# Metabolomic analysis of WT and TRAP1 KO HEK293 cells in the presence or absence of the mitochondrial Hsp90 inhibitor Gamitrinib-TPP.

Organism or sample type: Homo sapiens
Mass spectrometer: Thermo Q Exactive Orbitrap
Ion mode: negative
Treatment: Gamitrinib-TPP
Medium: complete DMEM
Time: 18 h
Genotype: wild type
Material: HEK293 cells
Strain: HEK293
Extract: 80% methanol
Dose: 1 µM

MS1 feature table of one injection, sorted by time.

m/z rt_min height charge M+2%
546.172 10.22 6.8e4 - -
221.067 10.22 6.7e4 - -
440.127 10.22 5.5e4 - -
435.108 10.22 4.3e4 - -
293.084 10.22 4.3e4 - -
178.994 10.22 3.2e4 - -
272.099 10.22 2.9e4 - -
424.154 10.24 3.2e5 1 -
154.087 10.24 2.7e5 - -
89.044 10.24 1.9e5 - -
287.077 10.24 1.4e5 - -
249.121 10.24 8.7e4 - -
74.530 10.24 8.1e4 - -
121.039 10.24 6.9e4 - -
118.059 10.24 6.9e4 - -
259.005 10.24 6.6e4 - -
118.016 10.24 6.4e4 - -
565.196 10.24 6.2e4 - -
117.031 10.24 2.5e4 - -
118.055 10.26 2.9e5 1 12
118.085 10.26 1.6e5 - -
118.058 10.26 1.0e5 - -
124.004 10.26 9.8e4 - -
305.104 10.26 9.8e4 - -
202.083 10.26 6.9e4 - -
506.157 10.26 6.8e4 - -
221.025 10.26 6.3e4 - -
494.146 10.26 6.0e4 - -
319.100 10.26 5.0e4 - -
460.166 10.26 5.0e4 - -
376.091 10.26 4.0e4 - -
166.062 10.26 3.1e4 - -
268.104 10.28 2.0e5 - -
203.029 10.28 9.6e4 - -
147.030 10.28 5.9e4 - -
298.031 10.28 4.1e4 - -
162.031 10.28 3.7e4 - -
329.061 10.28 3.6e4 - -
168.030 10.28 3.5e4 - -
446.136 10.28 2.9e4 - -
176.010 10.30 2.4e5 - -
353.106 10.30 2.3e5 - -
412.143 10.30 1.6e5 - -
276.040 10.30 8.2e4 - -
191.067 10.30 7.1e4 - -
297.982 10.30 5.0e4 - -
184.028 10.30 4.4e4 - -
104.035 10.30 3.5e4 - -
858.944 10.30 3.3e4 - -
380.118 10.30 3.3e4 - -
216.028 10.32 1.4e5 - -
158.043 10.32 1.2e5 - -
170.043 10.32 1.1e5 - -
326.091 10.32 8.7e4 - -
277.033 10.32 8.6e4 - -
275.065 10.32 7.2e4 - -
260.063 10.32 7.0e4 - -
136.052 10.32 5.1e4 - -
136.007 10.32 3.5e4 - -
179.014 10.32 3.3e4 - -
156.999 10.34 1.9e5 - -
155.059 10.34 1.7e5 - -
118.086 10.34 1.2e5 - -
178.007 10.34 9.2e4 - -
423.097 10.34 7.9e4 - -
400.132 10.34 7.4e4 - -
186.038 10.34 6.3e4 - -
263.114 10.34 6.2e4 - -
281.073 10.34 4.9e4 - -
258.047 10.34 3.6e4 - -
363.076 10.34 3.4e4 - -
325.184 10.34 3.3e4 - -
155.021 10.34 2.7e4 - -
282.057 10.36 3.0e5 - -
236.065 10.36 2.7e5 - -
341.094 10.36 2.1e5 - -
137.036 10.36 1.7e5 - -
331.113 10.36 1.3e5 - -
154.056 10.36 1.0e5 - -
364.060 10.36 7.2e4 - -
154.068 10.36 6.8e4 - -
202.072 10.36 6.4e4 - -
176.044 10.36 6.1e4 - -
377.106 10.36 5.1e4 - -
309.131 10.36 4.6e4 - -
327.047 10.36 4.5e4 - -
239.040 10.36 4.1e4 - -
178.072 10.36 3.8e4 - -
171.041 10.36 3.2e4 - -
234.976 10.36 3.2e4 - -
154.113 10.36 3.1e4 - -
211.001 10.38 1.8e5 - -
155.071 10.38 1.0e5 - -
222.036 10.38 7.1e4 - -
238.010 10.38 5.6e4 - -
137.987 10.38 4.8e4 - -
305.023 10.38 4.5e4 - -
141.011 10.38 4.3e4 - -
304.039 10.38 4.2e4 - -
154.995 10.38 3.7e4 - -
342.066 10.38 3.1e4 - -
249.053 10.40 1.9e5 - -
182.032 10.40 1.6e5 - -
328.027 10.40 1.4e5 - -
293.016 10.40 1.2e5 - -
294.013 10.40 9.5e4 - -
214.039 10.40 7.0e4 - -
331.056 10.40 5.3e4 - -
261.065 10.40 4.7e4 - -
151.051 10.40 3.6e4 - -
102.031 10.40 3.1e4 - -
265.048 10.42 2.8e5 - -
190.015 10.42 2.7e5 - -
235.954 10.42 2.4e5 - -
173.957 10.42 2.0e5 - -
281.978 10.42 1.8e5 - -
170.997 10.42 1.4e5 - -
174.955 10.42 1.3e5 - -
285.064 10.42 1.1e5 - -
369.994 10.42 1.1e5 - -
277.059 10.42 4.7e4 - -
342.074 10.42 4.3e4 - -
311.169 10.42 3.9e4 - -
181.010 10.42 3.2e4 - -
169.051 10.42 3.1e4 - -
185.155 10.42 3.0e4 - -
156.001 10.44 2.8e5 - -
255.009 10.44 2.1e5 - -
301.059 10.44 1.9e5 - -
194.906 10.44 1.3e5 - -
236.992 10.44 4.9e4 - -
142.026 10.44 4.1e4 - -
174.993 10.44 3.6e4 - -
113.061 10.44 3.2e4 - -
133.992 10.44 2.8e4 - -
133.014 10.44 2.6e4 - -
136.991 10.46 1.8e5 - -
165.971 10.46 1.6e5 - -
212.021 10.46 1.5e5 - -
375.950 10.46 1.2e5 - -
299.969 10.46 5.7e4 - -
208.985 10.46 4.7e4 - -
214.018 10.46 4.3e4 - -
98.044 10.46 3.6e4 - -
292.036 10.48 1.5e5 - -
338.063 10.48 6.0e4 - -
312.968 10.48 5.4e4 - -
298.972 10.48 4.9e4 - -
169.087 10.48 3.8e4 - -
173.046 10.48 3.2e4 - -
341.109 10.48 3.2e4 - -
328.963 10.50 2.7e5 - -
279.077 10.50 1.9e5 - -
239.925 10.50 1.8e5 - -
330.959 10.50 1.2e5 - -
272.008 10.50 1.1e5 - -
475.959 10.50 1.0e5 - -
299.880 10.50 9.1e4 - -
386.921 10.50 9.0e4 - -
388.918 10.50 7.3e4 - -
401.130 10.50 5.7e4 - -
445.107 10.50 5.1e4 - -
427.101 10.50 4.6e4 - -
127.004 10.50 4.0e4 - -
402.006 10.50 4.0e4 - -
233.103 10.50 3.9e4 - -
466.124 10.52 2.6e5 - -
80.965 10.52 1.7e5 - -
131.957 10.52 1.4e5 - -
192.959 10.52 7.8e4 - -
170.833 10.52 6.1e4 - -
325.126 10.52 5.2e4 - -
145.026 10.52 4.3e4 - -
164.035 10.52 3.7e4 - -
203.056 10.52 3.0e4 - -
287.912 10.54 2.8e5 - -
319.006 10.54 2.8e5 1 26
190.039 10.54 2.3e5 - -
251.018 10.54 1.9e5 - -
216.088 10.54 1.5e5 - -
165.019 10.54 1.4e5 - -
208.924 10.54 1.2e5 - -
194.049 10.54 1.1e5 - -
289.909 10.54 7.6e4 - -
192.036 10.54 7.2e4 - -
172.098 10.54 6.0e4 - -
217.930 10.54 5.7e4 - -
168.836 10.54 5.0e4 - -
278.088 10.54 4.2e4 - -
217.048 10.54 3.5e4 - -
190.072 10.56 2.9e5 - -
154.028 10.56 1.8e5 - -
335.902 10.56 1.5e5 - -
406.902 10.56 1.2e5 - -
364.889 10.56 1.1e5 - -
161.057 10.56 1.0e5 - -
143.989 10.56 7.7e4 - -
263.097 10.56 7.2e4 - -
252.055 10.56 6.7e4 - -
168.914 10.56 5.9e4 - -
